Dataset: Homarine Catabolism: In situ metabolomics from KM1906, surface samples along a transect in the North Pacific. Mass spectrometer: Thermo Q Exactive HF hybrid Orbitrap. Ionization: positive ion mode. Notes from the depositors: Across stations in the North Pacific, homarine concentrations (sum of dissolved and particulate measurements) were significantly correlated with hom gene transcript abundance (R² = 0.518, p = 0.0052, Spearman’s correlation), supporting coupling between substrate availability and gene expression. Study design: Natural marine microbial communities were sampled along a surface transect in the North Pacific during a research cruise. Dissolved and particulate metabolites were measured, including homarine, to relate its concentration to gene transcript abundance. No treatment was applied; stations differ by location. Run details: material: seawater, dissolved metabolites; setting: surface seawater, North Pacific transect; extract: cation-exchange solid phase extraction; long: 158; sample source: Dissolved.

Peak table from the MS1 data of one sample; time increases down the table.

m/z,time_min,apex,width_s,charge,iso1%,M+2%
122.060,6.66,1.7e4,11,-,-,-
170.118,6.66,1.5e4,19,-,-,-
259.169,6.66,1.5e4,5,-,-,-
212.074,6.67,8.6e4,26,-,-,-
97.040,6.67,8.2e4,15,-,-,-
154.050,6.67,7.2e4,66,-,-,-
96.056,6.67,6.1e4,11,-,-,-
85.051,6.67,6.0e4,5,-,-,-
120.056,6.67,5.1e4,12,-,-,-
69.045,6.67,5.0e4,20,-,-,-
107.061,6.67,4.2e4,12,-,-,-
84.056,6.67,3.5e4,14,-,-,-
159.022,6.67,2.9e4,9,-,-,-
77.039,6.67,2.6e4,42,-,-,-
106.066,6.67,2.5e4,14,-,-,-
113.046,6.67,2.5e4,8,-,-,-
109.076,6.67,2.4e4,36,-,-,-
73.040,6.67,2.3e4,15,-,-,-
97.051,6.67,2.2e4,8,-,-,-
71.069,6.67,2.2e4,25,-,-,-
340.348,6.67,2.1e4,44,-,-,-
98.061,6.67,2.1e4,25,-,-,-
129.102,6.67,2.0e4,70,-,-,-
70.041,6.67,1.8e4,6,-,-,-
128.107,6.67,1.8e4,29,-,-,-
158.097,6.67,1.6e4,21,-,-,-
134.097,6.67,1.6e4,10,-,-,-
141.066,6.69,4.4e4,35,-,-,-
137.057,6.69,3.5e4,7,-,-,-
111.067,6.69,3.0e4,30,-,-,-
478.865,6.69,2.3e4,32,-,-,-
84.081,6.69,2.2e4,34,-,-,-
126.092,6.69,1.8e4,28,-,-,-
356.280,6.69,1.6e4,26,-,-,-
300.885,6.69,1.6e4,22,-,-,-
145.986,6.69,1.5e4,9,-,-,-
114.067,6.69,1.5e4,15,-,-,-
188.966,6.70,5.3e4,26,-,-,-
123.056,6.70,4.8e4,12,-,-,-
101.071,6.70,3.5e4,31,-,-,-
112.112,6.70,1.5e4,11,-,-,-
101.080,6.72,1.9e4,21,-,-,-
110.060,6.72,1.7e4,48,-,-,-
268.155,6.72,1.6e4,27,-,-,-
124.112,6.72,1.5e4,11,-,-,-
261.144,6.73,1.7e4,17,-,-,-
240.232,6.73,1.6e4,10,-,-,-
196.108,6.75,1.9e4,18,-,-,-
198.055,6.75,1.8e4,58,-,-,-
136.062,6.75,1.7e4,35,-,-,-
122.072,6.75,1.6e4,15,-,-,-
173.129,6.75,1.6e4,12,-,-,-
167.045,6.75,1.5e4,22,-,-,-
214.984,6.76,1.7e4,58,-,-,-
297.042,6.76,1.7e4,7,-,-,-
353.936,6.78,5.8e4,4,-,-,-
112.087,6.78,5.1e4,10,-,-,-
124.040,6.78,4.9e4,13,-,-,-
190.964,6.78,4.7e4,25,-,-,-
110.072,6.78,4.6e4,38,-,-,-
202.180,6.78,3.6e4,10,-,-,-
138.055,6.78,3.5e4,7,-,-,-
140.082,6.78,2.8e4,5,-,-,-
113.071,6.78,2.5e4,30,-,-,-
242.045,6.78,2.5e4,31,-,-,-
119.061,6.78,2.2e4,8,-,-,-
153.066,6.78,1.9e4,15,-,-,-
171.186,6.78,1.8e4,12,-,-,-
89.060,6.78,1.5e4,46,-,-,-
460.270,6.78,1.5e4,14,-,-,-
174.185,6.78,1.5e4,8,-,-,-
144.102,6.80,5.8e4,22,-,-,-
188.092,6.80,3.1e4,43,-,-,-
84.058,6.81,2.8e4,33,-,-,-
200.968,6.81,1.8e4,22,-,-,-
215.045,6.81,1.6e4,33,-,-,-
108.045,6.81,1.5e4,26,-,-,-
121.040,6.83,2.9e4,21,-,-,-
183.161,6.83,2.7e4,42,-,-,-
457.069,6.84,4.3e4,24,-,-,-
216.095,6.84,4.2e4,56,-,-,-
492.049,6.84,2.9e4,14,-,-,-
132.121,6.84,1.9e4,40,-,-,-
438.380,6.84,1.6e4,17,-,-,-
468.973,6.86,5.4e4,17,-,-,-
217.061,6.86,3.8e4,51,-,-,-
288.011,6.86,2.1e4,21,-,-,-
211.200,6.86,1.9e4,18,-,-,-
601.898,6.86,1.7e4,14,-,-,-
259.170,6.86,1.6e4,8,-,-,-
127.087,6.87,3.1e4,80,-,-,-
179.045,6.87,2.7e4,25,-,-,-
223.084,6.87,2.2e4,18,-,-,-
178.123,6.87,2.1e4,29,-,-,-
351.945,6.87,2.0e4,15,-,-,-
167.005,6.87,2.0e4,24,-,-,-
190.061,6.87,1.6e4,26,-,-,-
140.143,6.89,3.0e4,31,-,-,-
469.939,6.89,1.9e4,15,-,-,-
115.087,6.89,1.7e4,12,-,-,-
168.066,6.89,1.7e4,36,-,-,-
189.123,6.89,1.5e4,8,-,-,-
269.057,6.90,7.3e4,25,-,-,-
446.991,6.90,3.0e4,19,-,-,-
114.055,6.90,2.8e4,38,-,-,-
98.091,6.92,2.6e4,8,-,-,-
95.019,6.92,1.8e4,68,-,-,-
112.112,6.92,1.7e4,14,-,-,-
155.082,6.92,1.6e4,6,-,-,-
170.154,6.93,1.9e4,24,-,-,-
334.311,6.93,1.5e4,9,-,-,-
167.107,6.95,2.0e4,52,-,-,-
183.149,6.95,1.7e4,7,-,-,-
84.045,6.95,1.6e4,10,-,-,-
162.113,6.97,4.2e4,30,-,-,-
180.066,6.97,2.4e4,32,-,-,-
186.185,6.97,2.1e4,34,-,-,-
330.959,6.97,2.0e4,23,-,-,-
112.051,6.98,9.6e4,29,-,-,-
208.118,6.98,2.8e4,27,-,-,-
160.023,6.98,2.0e4,45,-,-,-
117.111,6.98,1.6e4,6,-,-,-
225.135,7.00,2.4e4,29,-,-,-
230.085,7.00,2.1e4,46,-,-,-
68.050,7.00,1.9e4,26,-,-,-
399.892,7.00,1.5e4,6,-,-,-
162.985,7.01,2.6e4,30,-,-,-
208.181,7.01,2.1e4,57,-,-,-
165.139,7.01,2.0e4,64,-,-,-
180.044,7.01,1.9e4,4,-,-,-
107.086,7.01,1.7e4,14,-,-,-
105.034,7.01,1.6e4,43,-,-,-
244.118,7.01,1.5e4,19,-,-,-
285.973,7.03,5.6e4,27,-,-,-
93.041,7.03,5.4e4,94,-,-,-
227.277,7.03,2.3e4,10,-,-,-
330.264,7.03,2.1e4,60,-,-,-
326.057,7.03,2.0e4,17,-,-,-
126.092,7.03,2.0e4,18,-,-,-
98.090,7.04,2.8e4,5,-,-,-
200.968,7.04,2.2e4,13,-,-,-
209.013,7.04,2.1e4,28,-,-,-
119.991,7.04,2.0e4,6,-,-,-
382.130,7.04,1.9e4,41,-,-,-
71.050,7.04,1.5e4,15,-,-,-
99.025,7.06,2.7e4,18,-,-,-
316.188,7.06,1.9e4,9,-,-,-
119.053,7.07,9.6e4,21,-,-,-
122.097,7.09,3.0e4,106,-,-,-
75.094,7.09,2.3e4,42,-,-,-
63.064,7.09,2.0e4,28,-,-,-
127.076,7.10,2.2e4,11,-,-,-
161.012,7.10,2.1e4,12,-,-,-
65.027,7.10,1.8e4,7,-,-,-
234.134,7.10,1.7e4,14,-,-,-
160.097,7.12,2.4e4,10,-,-,-
226.211,7.12,2.3e4,53,-,-,-
100.040,7.13,2.4e4,10,-,-,-
73.077,7.15,4.7e4,9,-,-,-
99.038,7.15,2.4e4,14,-,-,-
195.088,7.16,3.4e4,91,-,-,-
172.153,7.16,3.3e4,21,-,-,-
84.058,7.16,3.0e4,5,-,-,-
93.045,7.16,2.9e4,68,-,-,-
147.080,7.16,2.6e4,6,-,-,-
165.139,7.16,2.5e4,6,-,-,-
195.122,7.16,2.5e4,7,-,-,-
338.056,7.16,1.6e4,5,-,-,-
86.097,7.19,4.5e4,38,-,-,-
313.144,7.21,9.3e4,104,-,-,-
187.126,7.21,3.9e4,12,-,-,-
115.948,7.21,3.7e4,7,-,-,-
116.071,7.21,3.5e4,6,-,-,-
204.066,7.21,2.9e4,26,-,-,-
392.288,7.22,5.7e4,7,-,-,-
329.280,7.22,5.0e4,27,-,-,-
178.050,7.24,6.1e4,16,-,-,-
236.073,7.24,6.0e4,26,-,-,-
199.127,7.24,5.2e4,8,-,-,-
88.051,7.24,4.4e4,38,-,-,-
355.369,7.24,3.6e4,8,-,-,-
336.326,7.25,6.1e4,9,-,-,-
250.051,7.27,5.7e4,14,-,-,-
424.264,7.27,5.0e4,11,-,-,-
193.095,7.27,3.3e4,15,-,-,-
103.087,7.29,4.6e4,63,-,-,-
112.040,7.31,5.9e4,19,-,-,-
256.264,7.31,5.4e4,12,-,-,-
207.018,7.31,5.3e4,206,-,-,-
191.111,7.31,5.0e4,37,-,-,-
208.128,7.31,4.7e4,14,-,-,-
100.937,7.33,6.8e4,16,-,-,-
226.180,7.33,5.6e4,15,-,-,-
230.140,7.34,6.7e4,5,-,-,-
165.988,7.36,9.4e4,12,-,-,-
141.066,7.36,7.4e4,8,-,-,-
218.937,7.36,5.8e4,11,-,-,-
261.121,7.38,8.0e4,21,-,-,-
235.081,7.38,5.9e4,17,-,-,-
97.992,7.38,5.1e4,32,-,-,-
